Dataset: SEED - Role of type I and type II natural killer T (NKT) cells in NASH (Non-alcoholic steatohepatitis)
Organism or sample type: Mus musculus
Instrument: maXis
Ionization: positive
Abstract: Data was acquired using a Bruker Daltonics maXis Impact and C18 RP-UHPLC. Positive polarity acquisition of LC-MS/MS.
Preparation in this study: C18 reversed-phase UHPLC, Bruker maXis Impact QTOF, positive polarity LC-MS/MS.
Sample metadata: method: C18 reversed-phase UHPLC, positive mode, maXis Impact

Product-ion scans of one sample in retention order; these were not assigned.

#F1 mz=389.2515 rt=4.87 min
strong (>30%): 387.236 389.251
medium (5-30%): 300.893 318.901
weak (<5%): 370.880

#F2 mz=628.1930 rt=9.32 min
strong (>30%): 223.063 299.060 355.069 356.071
medium (5-30%): 73.048 149.047 167.054 224.064 225.043 266.999 281.049 285.008 286.007 297.081 300.062 301.062 341.018 357.065 359.028 371.100 372.104 429.086

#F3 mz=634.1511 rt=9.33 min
strong (>30%): 634.152
medium (5-30%): 223.064 225.061 226.062 226.951 269.998 283.051 287.005 300.059 301.060 302.060 356.074 357.065 358.066 359.068 361.028 374.100 432.096

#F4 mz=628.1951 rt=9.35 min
strong (>30%): 223.063 285.010 299.062 355.070 356.070
medium (5-30%): 73.048 149.043 207.034 224.064 225.045 267.000 281.050 282.052 286.011 297.082 300.062 341.020 357.070 359.031 371.099 372.101 429.088

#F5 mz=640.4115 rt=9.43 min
strong (>30%): 640.410
medium (5-30%): 87.046 184.888 322.866 460.815 617.414

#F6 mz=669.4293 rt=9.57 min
strong (>30%): 669.431
medium (5-30%): 87.043
weak (<5%): 533.326

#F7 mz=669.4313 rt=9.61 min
strong (>30%): 669.433
medium (5-30%): 87.044
weak (<5%): 646.431

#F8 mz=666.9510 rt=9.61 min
strong (>30%): 87.044 203.131 646.435 664.439

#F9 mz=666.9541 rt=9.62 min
strong (>30%): 87.046 184.888 646.433

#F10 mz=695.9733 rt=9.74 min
strong (>30%): 87.044 675.961
medium (5-30%): 203.127 675.444

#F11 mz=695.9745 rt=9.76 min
strong (>30%): 87.046
medium (5-30%): 145.087 203.125 675.461 675.945

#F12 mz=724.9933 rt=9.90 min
strong (>30%): 87.046
medium (5-30%): 203.131

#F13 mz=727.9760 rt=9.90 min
strong (>30%): 727.976
medium (5-30%): 87.044 203.128 704.477 704.977 725.491
weak (<5%): 359.197 591.376

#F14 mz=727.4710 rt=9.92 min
strong (>30%): 727.471
medium (5-30%): 87.045
weak (<5%): 88.051 203.127 417.250 704.470 724.818 725.485

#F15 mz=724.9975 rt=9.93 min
strong (>30%): 87.045 261.169
medium (5-30%): 203.125 475.285

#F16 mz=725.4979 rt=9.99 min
strong (>30%): 87.045 145.084 203.131 226.956

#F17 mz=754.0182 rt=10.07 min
strong (>30%): 87.044
medium (5-30%): 200.124 203.123 229.141 233.174 261.169 574.718 733.483

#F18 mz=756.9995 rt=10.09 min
strong (>30%): 756.994
medium (5-30%): 87.044
weak (<5%): 117.089 200.119 203.125 733.498 733.989

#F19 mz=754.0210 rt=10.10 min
strong (>30%): 87.044 203.126
medium (5-30%): 88.043 145.082 261.168

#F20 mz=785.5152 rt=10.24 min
strong (>30%): 785.519
medium (5-30%): 87.043
weak (<5%): 200.121 203.129

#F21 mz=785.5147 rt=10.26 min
strong (>30%): 785.517
medium (5-30%): 87.045 203.129
weak (<5%): 200.120 762.515 765.499 783.514

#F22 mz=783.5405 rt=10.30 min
strong (>30%): 87.044 200.122 781.185
medium (5-30%): 145.086 203.124 229.144 533.320 725.136

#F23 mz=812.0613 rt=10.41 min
strong (>30%): 87.045
medium (5-30%): 81.032 117.093 145.085 203.127 204.128 229.142 261.169 341.195 812.057

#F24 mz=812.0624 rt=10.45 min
strong (>30%): 87.045 203.129
medium (5-30%): 117.091 200.120
